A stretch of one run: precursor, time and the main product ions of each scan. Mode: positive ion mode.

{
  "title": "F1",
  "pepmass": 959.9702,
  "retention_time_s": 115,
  "peakList": [[485.2937,17],[554.7685,12],[627.3293,10],[709.5013,21],[714.0032,6],[729.7108,14],[770.4031,12],[790.2153,16],[822.6779,11],[848.0762,9],[851.8569,4],[857.2710,2],[871.5927,7],[949.9773,13],[957.9582,7],[958.0330,13],[959.9677,100]]
}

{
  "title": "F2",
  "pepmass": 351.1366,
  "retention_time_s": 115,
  "peakList": [[134.0892,15],[163.0344,22],[213.0814,19],[219.0559,14],[236.8807,29],[238.0706,18],[240.0603,5],[263.0816,24],[278.8627,13],[286.0745,25],[291.1738,8],[307.1023,42],[309.2139,20],[310.1209,22],[311.1685,14],[313.0875,19],[314.8737,13],[317.8864,7],[321.8818,20],[349.1411,14],[349.1942,21],[351.1366,100]]
}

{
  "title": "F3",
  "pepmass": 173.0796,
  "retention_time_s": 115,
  "peakList": [[86.0227,13],[120.9542,3],[127.0465,15],[138.0374,13],[142.9845,18],[156.9713,11],[173.0780,100]]
}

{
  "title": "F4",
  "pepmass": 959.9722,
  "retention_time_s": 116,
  "peakList": [[500.0555,10],[518.9990,27],[677.9781,19],[690.6259,10],[700.8461,14],[707.2796,14],[717.7606,12],[741.6586,14],[753.2345,18],[805.1722,12],[950.9712,14],[957.9066,15],[958.0288,12],[959.9663,100]]
}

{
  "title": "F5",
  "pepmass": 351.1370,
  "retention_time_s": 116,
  "peakList": [[135.0995,15],[159.0855,16],[189.0984,11],[196.1044,12],[207.0633,14],[213.0933,7],[222.0695,14],[235.8614,14],[251.0735,10],[263.0719,14],[264.9309,2],[264.9541,13],[269.1060,8],[286.6903,4],[289.2509,10],[306.9466,17],[307.1050,19],[312.8785,5],[324.9185,13],[334.8903,10],[335.9924,12],[347.9035,14],[349.1818,47],[351.1360,100]]
}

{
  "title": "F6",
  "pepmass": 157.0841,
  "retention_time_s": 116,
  "peakList": [[95.0780,9],[102.0914,7],[106.9633,7],[115.9705,10],[123.0793,7],[125.0049,8],[126.0434,7],[140.9545,6],[143.9837,10],[157.0838,100]]
}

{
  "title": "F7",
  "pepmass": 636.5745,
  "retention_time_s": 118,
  "peakList": [[163.0213,12],[176.0691,100],[180.9803,5],[237.0584,12],[337.2043,6],[379.8331,6],[381.1307,14],[429.8716,9],[501.7863,8],[609.0443,7],[621.2857,11]]
}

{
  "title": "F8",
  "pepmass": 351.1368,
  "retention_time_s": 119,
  "peakList": [[165.9494,4],[219.0577,7],[237.0695,8],[263.1018,8],[266.8647,9],[269.0981,6],[277.0958,6],[290.1077,8],[291.2078,6],[292.8599,6],[307.1073,25],[309.1127,5],[311.9255,7],[314.0642,4],[320.9104,4],[332.2912,6],[334.9320,4],[349.1834,17],[351.1377,100]]
}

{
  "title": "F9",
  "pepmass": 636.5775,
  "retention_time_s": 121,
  "peakList": [[145.0510,21],[154.0602,28],[176.0704,100],[177.0693,23],[213.0925,14],[237.0696,12],[263.0824,15],[341.2148,16],[351.1320,14],[398.3837,4],[410.8285,13],[415.8930,21],[450.8387,10],[461.9922,19],[505.1278,11],[515.2474,16],[549.4208,9],[594.4048,7],[594.7173,15]]
}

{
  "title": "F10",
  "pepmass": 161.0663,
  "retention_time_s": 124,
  "peakList": [[84.9602,3],[100.9901,1],[104.0312,2],[108.9555,1],[113.0320,2],[113.9630,1],[117.0388,2],[125.9835,1],[126.0435,8],[138.8840,1],[139.0525,13],[140.0500,1],[143.9389,1],[143.9950,6],[145.0150,1],[148.0564,2],[152.0607,1],[161.0661,100]]
}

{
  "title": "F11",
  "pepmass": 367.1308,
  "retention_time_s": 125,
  "peakList": [[189.0423,5],[207.0571,5],[233.0712,11],[251.0799,8],[277.0955,11],[321.1227,100],[322.1248,15]]
}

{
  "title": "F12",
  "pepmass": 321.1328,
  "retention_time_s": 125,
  "peakList": [[91.0543,4],[176.0725,3],[229.0798,2],[234.8865,3],[244.8549,4],[261.1472,2],[267.1169,2],[277.1024,3],[282.8677,4],[299.9092,2],[302.1392,2],[302.9296,3],[310.1060,3],[314.9214,3],[319.0035,2],[319.1336,5],[321.1301,100]]
}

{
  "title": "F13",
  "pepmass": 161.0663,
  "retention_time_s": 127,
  "peakList": [[117.0399,11],[126.0432,9],[135.0500,2],[137.0113,2],[139.0517,32],[144.0019,3],[145.0167,3],[148.0569,6],[152.0590,2],[161.0649,100]]
}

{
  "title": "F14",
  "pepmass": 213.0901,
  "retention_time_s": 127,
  "peakList": [[83.0468,8],[102.1202,3],[132.0458,9],[134.0038,10],[138.0404,12],[155.1079,8],[160.0589,19],[166.1031,9],[167.0672,9],[191.0750,15],[194.0024,4],[194.9463,8],[195.1231,12],[213.0914,100]]
}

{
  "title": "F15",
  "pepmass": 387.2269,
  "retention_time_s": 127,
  "peakList": [[89.0576,9],[107.0725,11],[119.0717,10],[133.0824,9],[145.0898,13],[146.0870,7],[157.0812,8],[161.0884,5],[181.1018,8],[189.1921,11],[193.1102,11],[219.1179,9],[225.1284,8],[251.1484,13],[269.1635,6],[281.0097,12],[310.9164,8],[327.2093,6],[334.8643,5],[342.3891,7],[350.8817,7],[351.1359,21],[364.2416,8],[370.8704,13],[372.2566,8],[377.9420,6],[385.0757,7],[387.2240,100]]
}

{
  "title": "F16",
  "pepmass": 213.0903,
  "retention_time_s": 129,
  "peakList": [[134.0150,6],[134.0464,10],[138.0426,7],[138.9316,4],[145.0502,7],[160.0551,30],[163.0491,6],[167.0656,18],[175.1207,5],[182.0720,20],[183.0734,8],[187.0268,5],[193.0336,10],[195.1295,7],[213.0889,100]]
}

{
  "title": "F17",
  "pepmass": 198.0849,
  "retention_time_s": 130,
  "peakList": [[100.9926,1],[119.0015,1],[125.0573,1],[130.0470,1],[132.0422,1],[137.0095,1],[145.0495,1],[154.0572,11],[156.9732,1],[157.0125,1],[163.0318,1],[167.0630,2],[173.0083,1],[173.0414,1],[174.9719,1],[175.0289,2],[176.0701,9],[176.1120,1],[177.0772,2],[177.1247,1],[181.0356,1],[192.9848,1],[193.0362,1],[198.0835,100]]
}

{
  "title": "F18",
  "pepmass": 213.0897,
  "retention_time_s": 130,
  "peakList": [[131.0033,10],[138.0472,7],[143.9973,5],[153.0087,6],[154.0511,10],[160.0569,83],[162.0137,8],[177.1160,9],[182.0705,15],[191.0796,17],[194.9911,9],[213.0883,100]]
}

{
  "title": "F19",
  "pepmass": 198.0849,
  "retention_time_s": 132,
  "peakList": [[101.0237,1],[137.0650,1],[141.0504,2],[145.0519,3],[149.0178,1],[154.0573,7],[164.0246,1],[176.0706,18],[180.9543,1],[181.0405,1],[189.0479,1],[193.0400,3],[198.0837,100]]
}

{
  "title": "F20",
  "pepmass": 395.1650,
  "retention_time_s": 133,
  "peakList": [[150.0923,3],[189.0383,2],[193.0377,2],[202.0846,4],[207.0540,3],[219.0570,3],[220.0578,2],[241.9105,3],[251.0825,2],[251.8572,3],[259.0722,5],[262.0696,3],[263.0776,9],[277.0963,4],[281.0997,3],[289.0978,3],[307.1075,11],[334.1286,3],[347.6603,3],[349.1200,4],[351.1387,2],[352.1422,3],[378.8338,3],[392.6629,5],[392.9312,2],[393.1769,6],[393.2924,4],[395.1679,100]]
}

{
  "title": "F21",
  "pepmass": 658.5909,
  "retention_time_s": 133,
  "peakList": [[177.0688,5],[198.0842,100],[198.1224,5],[199.0887,13],[200.0810,5],[396.1711,5],[441.8775,7],[655.8677,5]]
}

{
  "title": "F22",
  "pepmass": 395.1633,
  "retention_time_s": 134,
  "peakList": [[175.0310,5],[201.0934,4],[219.0509,5],[233.0669,5],[249.0596,2],[251.0898,6],[257.9772,10],[261.0592,4],[262.0657,4],[262.7746,2],[263.0792,7],[280.2014,6],[291.0915,5],[307.0701,4],[307.1102,3],[312.0585,2],[329.2755,4],[331.9556,6],[351.0706,3],[351.1339,14],[351.1656,5],[359.2536,4],[359.8772,5],[367.0459,5],[385.0349,5],[393.1955,5],[393.3038,4],[395.1636,100]]
}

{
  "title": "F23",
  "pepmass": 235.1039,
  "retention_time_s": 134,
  "peakList": [[90.9763,2],[120.9763,5],[160.0559,4],[163.0295,3],[167.0658,4],[176.0678,4],[178.0638,6],[182.0702,14],[189.0448,5],[191.0697,6],[198.0814,5],[204.0853,5],[207.0359,3],[207.0588,6],[208.0866,3],[213.0889,8],[219.0491,3],[235.1019,100]]
}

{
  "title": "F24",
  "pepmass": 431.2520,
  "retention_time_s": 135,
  "peakList": [[101.0602,7],[101.0757,6],[107.0707,12],[133.0860,12],[146.0874,8],[157.0816,7],[163.0948,13],[175.0954,5],[189.1138,9],[225.1302,5],[226.1352,5],[230.9361,9],[251.1497,11],[263.1488,12],[265.0827,9],[315.2311,11],[357.2068,9],[357.2360,6],[372.1882,12],[387.2243,6],[388.9189,8],[395.1663,8],[395.2079,5],[398.1560,7],[401.8695,8],[415.0499,8],[429.2932,4],[431.2474,100]]
}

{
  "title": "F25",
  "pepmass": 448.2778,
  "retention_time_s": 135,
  "peakList": [[133.0816,5],[145.0889,15],[189.1068,8],[195.0542,6],[207.1221,6],[225.1294,6],[238.1792,7],[239.1023,5],[312.8171,5],[379.1963,100],[380.2018,6],[393.8639,5],[401.1717,29],[402.1792,4],[412.1381,4],[414.8751,8],[430.2359,5],[431.2491,78],[431.3699,6],[432.2545,16],[433.2581,9],[448.2802,9]]
}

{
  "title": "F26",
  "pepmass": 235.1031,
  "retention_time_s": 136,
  "peakList": [[98.9758,5],[118.9996,3],[137.0837,4],[153.0010,2],[154.0579,5],[155.0059,3],[160.0549,5],[169.0626,6],[181.0073,2],[182.0686,21],[184.0566,2],[189.0487,5],[213.0974,10],[216.9715,3],[219.0514,11],[235.1029,100]]
}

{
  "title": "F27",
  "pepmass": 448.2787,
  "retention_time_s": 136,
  "peakList": [[112.9919,8],[133.0918,13],[163.0968,7],[189.1106,11],[219.0170,6],[219.1212,7],[241.0850,7],[317.8215,6],[325.1856,8],[337.0634,8],[345.7919,8],[351.8663,9],[374.8452,7],[376.3636,11],[379.2018,19],[383.9824,8],[402.1833,9],[413.2451,8],[416.0773,7],[429.2323,7],[431.2481,100],[432.2495,10],[434.2899,9]]
}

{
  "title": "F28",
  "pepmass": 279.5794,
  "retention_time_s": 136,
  "peakList": [[98.9777,21],[107.0705,31],[110.9754,25],[143.0086,8],[152.9847,18],[154.0613,21],[158.9950,31],[168.0364,11],[185.0802,50],[186.0871,25],[189.0013,22],[196.9026,22],[207.0233,16],[213.9279,18],[219.0107,18],[220.9360,22],[232.0594,34],[257.0373,25],[259.0633,46],[260.0402,16],[261.0314,19],[266.1175,31],[268.0734,100],[268.8318,11],[270.9434,21],[277.0763,84]]
}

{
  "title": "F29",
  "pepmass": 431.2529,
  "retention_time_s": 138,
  "peakList": [[119.0771,13],[133.0857,23],[145.0878,32],[163.0938,6],[176.0974,10],[189.1139,23],[196.0438,11],[207.1187,19],[209.1411,9],[219.1270,7],[220.1231,9],[239.1507,8],[245.1429,7],[260.9153,9],[268.0313,6],[269.1624,6],[269.9634,12],[295.1888,13],[327.1970,9],[343.1977,9],[346.0446,14],[361.8687,6],[366.1453,7],[380.8658,9],[395.1360,8],[395.1637,8],[411.6714,12],[431.2496,100]]
}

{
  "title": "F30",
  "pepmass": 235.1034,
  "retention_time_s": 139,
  "peakList": [[160.0579,18],[177.0809,7],[182.0713,31],[189.0830,6],[193.0348,5],[198.9273,5],[212.9235,6],[213.0809,4],[216.9426,7],[225.0607,4],[230.2802,5],[235.1029,100]]
}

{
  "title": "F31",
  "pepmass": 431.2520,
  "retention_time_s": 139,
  "peakList": [[89.0644,8],[101.0579,13],[119.0761,8],[133.0865,17],[145.0880,17],[163.0988,10],[177.1059,5],[189.1143,12],[207.1232,7],[226.1365,5],[231.1760,6],[235.1058,12],[251.1451,10],[263.1507,8],[269.1619,6],[273.8391,7],[281.1549,8],[329.1286,4],[338.3432,7],[349.1967,5],[365.1573,4],[369.2179,8],[387.2248,6],[388.8861,5],[411.0397,7],[414.8580,4],[429.2054,6],[431.2505,100]]
}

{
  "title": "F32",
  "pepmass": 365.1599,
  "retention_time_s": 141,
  "peakList": [[231.0158,5],[278.0983,3],[282.8582,5],[283.1736,3],[291.0949,6],[299.1249,2],[302.9918,5],[305.1016,3],[317.1133,5],[318.8886,4],[329.8997,5],[330.9546,5],[347.3165,2],[357.9140,3],[363.1580,11],[365.1590,100]]
}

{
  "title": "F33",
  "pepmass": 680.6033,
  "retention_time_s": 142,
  "peakList": [[198.0878,20],[199.0908,5],[220.0985,100],[221.0984,6],[222.0954,7],[358.8717,4],[511.9201,4],[597.2328,4],[644.8143,4]]
}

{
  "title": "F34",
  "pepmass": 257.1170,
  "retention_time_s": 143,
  "peakList": [[95.0891,3],[103.9782,3],[133.0853,2],[135.0244,2],[149.0624,4],[149.0923,3],[154.0528,5],[158.0878,3],[160.0510,3],[176.0719,3],[182.0687,8],[189.0443,3],[189.0786,7],[190.9807,2],[191.0701,3],[198.9288,2],[203.0540,3],[204.0825,12],[213.0469,3],[219.0512,3],[220.0616,2],[220.0943,3],[223.0542,3],[235.1004,17],[245.0666,2],[250.1206,4],[255.0049,4],[257.1167,100]]
}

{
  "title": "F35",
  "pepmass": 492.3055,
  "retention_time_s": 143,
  "peakList": [[99.0532,5],[101.0605,9],[133.0901,9],[177.1155,6],[195.0646,5],[223.0999,5],[291.1406,6],[311.1084,6],[317.1572,7],[330.8792,5],[350.3285,6],[374.1186,8],[414.1378,5],[423.2225,40],[424.2324,10],[429.1488,6],[436.8405,6],[443.3506,4],[445.2063,12],[446.2071,8],[447.2018,11],[451.0827,5],[475.2781,100],[475.3458,5],[475.4547,4],[476.2763,31],[477.2814,8],[492.3088,16]]
}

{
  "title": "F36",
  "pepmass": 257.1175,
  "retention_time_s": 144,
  "peakList": [[89.0567,2],[101.0602,3],[123.1234,2],[124.1207,2],[154.0513,3],[160.0597,4],[167.0667,9],[175.0257,5],[176.0416,2],[176.0751,5],[182.0711,16],[189.0779,11],[195.0841,3],[201.0414,2],[211.0874,4],[213.0863,3],[219.0538,4],[223.1997,3],[235.1044,8],[238.0718,2],[238.9330,3],[239.1546,5],[240.1839,4],[257.1156,100]]
}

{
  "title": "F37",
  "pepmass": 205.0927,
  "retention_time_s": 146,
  "peakList": [[126.0447,1],[139.0516,2],[145.0151,1],[161.0644,20],[181.0444,2],[183.0788,17],[189.0438,2],[205.0918,100]]
}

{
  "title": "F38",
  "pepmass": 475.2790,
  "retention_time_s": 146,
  "peakList": [[101.0596,7],[133.0876,39],[145.0856,12],[161.0790,7],[162.0894,8],[189.1112,10],[207.1200,13],[223.9478,7],[239.1478,12],[251.1514,10],[263.1496,11],[276.0847,8],[290.1581,7],[295.1800,11],[317.1113,7],[319.1960,7],[325.2015,9],[332.8701,8],[356.8918,12],[361.2962,12],[369.0734,7],[393.8222,7],[395.3906,8],[407.0490,7],[417.3800,7],[439.1909,21],[448.8507,12],[475.2782,100]]
}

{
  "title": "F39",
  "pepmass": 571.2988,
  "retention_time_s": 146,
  "peakList": [[105.0694,7],[205.0854,5],[230.9275,5],[233.0735,8],[257.1224,4],[295.2092,4],[330.8560,6],[343.0933,3],[371.2275,6],[409.1882,5],[411.1735,6],[416.9672,5],[430.9439,4],[435.8659,2],[458.5596,5],[458.8060,6],[475.2910,5],[479.3449,4],[483.2170,4],[497.7921,1],[506.8076,5],[510.1175,6],[535.8160,1],[564.5464,3],[565.5524,1],[571.2950,100]]
}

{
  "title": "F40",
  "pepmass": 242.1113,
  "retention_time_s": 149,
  "peakList": [[139.0508,1],[145.0515,1],[154.0573,1],[155.0534,1],[163.0285,1],[167.0652,3],[176.0695,1],[189.0786,3],[196.0849,1],[198.0836,8],[207.0525,1],[211.0953,1],[219.0578,1],[219.0796,1],[219.7635,1],[220.0991,13],[225.0628,1],[233.0670,1],[233.1020,1],[242.1098,100]]
}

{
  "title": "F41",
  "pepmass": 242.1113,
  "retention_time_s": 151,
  "peakList": [[125.0697,1],[133.0874,1],[145.0535,3],[148.0560,2],[152.0593,6],[156.9968,1],[163.0297,1],[167.0663,14],[169.0411,1],[170.0776,2],[174.0755,2],[176.0684,2],[185.2356,1],[189.0407,3],[189.0816,6],[196.0814,2],[198.0839,5],[199.9300,2],[206.9906,1],[211.0984,1],[219.0553,1],[219.0963,1],[219.2030,1],[220.0985,6],[226.0639,1],[233.0689,2],[242.1110,100]]
}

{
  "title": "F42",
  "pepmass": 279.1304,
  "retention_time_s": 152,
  "peakList": [[86.0949,3],[101.0261,4],[153.0936,3],[154.0529,6],[159.0679,4],[160.0654,4],[167.0636,12],[176.0653,4],[182.0725,15],[189.0822,11],[196.0804,4],[198.0821,7],[204.0863,20],[206.0836,4],[211.0901,4],[213.9154,3],[219.9362,3],[226.0984,14],[232.9762,4],[235.1075,6],[239.0753,3],[248.1099,3],[257.1138,6],[259.9628,4],[260.9240,4],[270.1225,4],[277.2007,3],[279.1300,100]]
}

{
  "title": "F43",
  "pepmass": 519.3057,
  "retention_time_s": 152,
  "peakList": [[133.0862,11],[133.1157,4],[167.0718,7],[177.1138,6],[181.0471,4],[186.9905,9],[189.1183,8],[191.0622,4],[195.1235,5],[201.1348,5],[225.1433,5],[227.0920,5],[249.1222,5],[261.0771,5],[271.9158,6],[307.1865,5],[315.9231,5],[325.1876,5],[339.1075,5],[351.8921,4],[357.2072,7],[431.2419,4],[435.0181,5],[475.2644,4],[483.2017,10],[498.4990,9],[507.4928,10],[519.3043,100]]
}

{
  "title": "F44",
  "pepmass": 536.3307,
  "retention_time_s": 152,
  "peakList": [[133.0850,16],[145.0839,5],[163.0965,5],[173.0894,6],[181.0551,9],[195.1277,7],[199.0636,6],[261.0089,5],[281.1481,5],[296.1158,6],[307.0900,5],[316.1471,8],[323.1101,6],[369.2182,5],[422.9150,5],[443.3924,6],[456.1480,4],[467.2528,33],[468.2424,8],[472.8764,7],[486.2144,8],[489.2350,36],[490.2265,10],[491.2293,6],[506.8179,6],[519.3033,100],[520.3046,38],[536.3248,12]]
}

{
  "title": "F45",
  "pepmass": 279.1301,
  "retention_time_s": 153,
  "peakList": [[86.0944,5],[116.9874,4],[145.0151,6],[160.0545,9],[161.0615,3],[167.0607,2],[171.0320,4],[175.0260,3],[182.0734,7],[185.9072,5],[189.0478,5],[189.0800,11],[190.0157,4],[204.0884,22],[213.9198,2],[220.1047,5],[226.0957,7],[239.0863,3],[251.0810,10],[251.2806,1],[253.9498,2],[259.8976,4],[261.0672,3],[263.0005,5],[263.0833,3],[268.9413,3],[271.1570,3],[279.1287,100]]
}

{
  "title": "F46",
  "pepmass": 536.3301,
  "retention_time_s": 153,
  "peakList": [[139.0401,17],[181.0458,12],[208.1297,18],[221.0569,14],[307.1826,13],[317.1912,14],[318.2204,23],[326.2390,11],[339.1332,15],[343.0995,15],[356.8383,13],[368.0988,12],[370.3911,22],[370.8777,13],[410.8157,12],[416.2541,11],[437.0147,10],[439.7732,21],[467.2484,14],[470.8708,29],[489.5114,14],[511.0132,20],[516.3060,12],[519.3099,100],[520.3129,24],[522.1920,24],[527.4961,19],[534.2530,23]]
}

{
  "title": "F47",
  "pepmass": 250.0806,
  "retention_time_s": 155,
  "peakList": [[85.0269,4],[87.0468,8],[98.9726,1],[107.0499,20],[115.0371,5],[171.0012,6],[174.8260,2],[177.0157,3],[182.9960,5],[184.0504,7],[193.0627,10],[193.7871,1],[201.0072,14],[202.0118,6],[202.0805,7],[203.0362,5],[219.0250,6],[223.0640,5],[237.0380,12],[239.0456,2],[241.0686,4],[250.0799,100]]
}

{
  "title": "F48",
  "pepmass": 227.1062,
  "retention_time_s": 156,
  "peakList": [[89.0614,1],[145.0171,1],[152.0602,1],[161.0647,5],[174.0710,1],[183.0789,6],[189.0436,4],[205.0913,20],[206.0915,1],[207.0547,5],[208.0580,1],[215.0583,1],[227.1045,100]]
}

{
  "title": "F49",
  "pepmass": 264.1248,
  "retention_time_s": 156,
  "peakList": [[133.0859,1],[152.0587,1],[154.0604,1],[163.0293,2],[167.0632,2],[174.0739,1],[175.0198,1],[176.0685,1],[189.0484,2],[189.0756,2],[198.0822,7],[205.0328,1],[205.0502,1],[206.9949,1],[211.1045,1],[219.0533,3],[220.1002,3],[231.0617,1],[233.0743,1],[242.1093,18],[245.0757,1],[255.1109,1],[264.1231,100]]
}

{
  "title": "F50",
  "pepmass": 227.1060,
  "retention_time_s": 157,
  "peakList": [[126.0413,16],[138.9633,15],[161.0633,23],[162.1679,5],[163.0265,18],[173.0171,15],[177.0551,15],[183.0768,66],[186.9857,16],[196.1386,14],[205.0889,37],[209.9495,12],[210.9543,12],[227.1072,100]]
}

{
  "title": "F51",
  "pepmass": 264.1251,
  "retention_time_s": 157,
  "peakList": [[85.0632,1],[132.0485,1],[133.0494,1],[139.0523,2],[157.0813,1],[167.0660,11],[170.1440,1],[174.0707,1],[175.0287,1],[177.0763,1],[185.0444,1],[188.8319,1],[189.0528,1],[189.0757,6],[190.0824,2],[196.0835,1],[198.0838,1],[207.0611,1],[211.0887,4],[220.0977,4],[231.1168,1],[233.0669,3],[237.0707,1],[241.8858,1],[242.1099,4],[251.0813,3],[252.0849,1],[264.1233,100]]
}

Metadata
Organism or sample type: Homo sapiens
Instrument: maXis
Preparation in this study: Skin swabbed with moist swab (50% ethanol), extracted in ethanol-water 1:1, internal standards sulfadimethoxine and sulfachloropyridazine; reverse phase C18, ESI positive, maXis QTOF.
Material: facial skin swab
Method: C18 reverse phase, ESI positive, maXis
Extract: ethanol-water 1:1
Clinical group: healthy
Title: Shiseido skin samples
Keywords: skin, beauty products
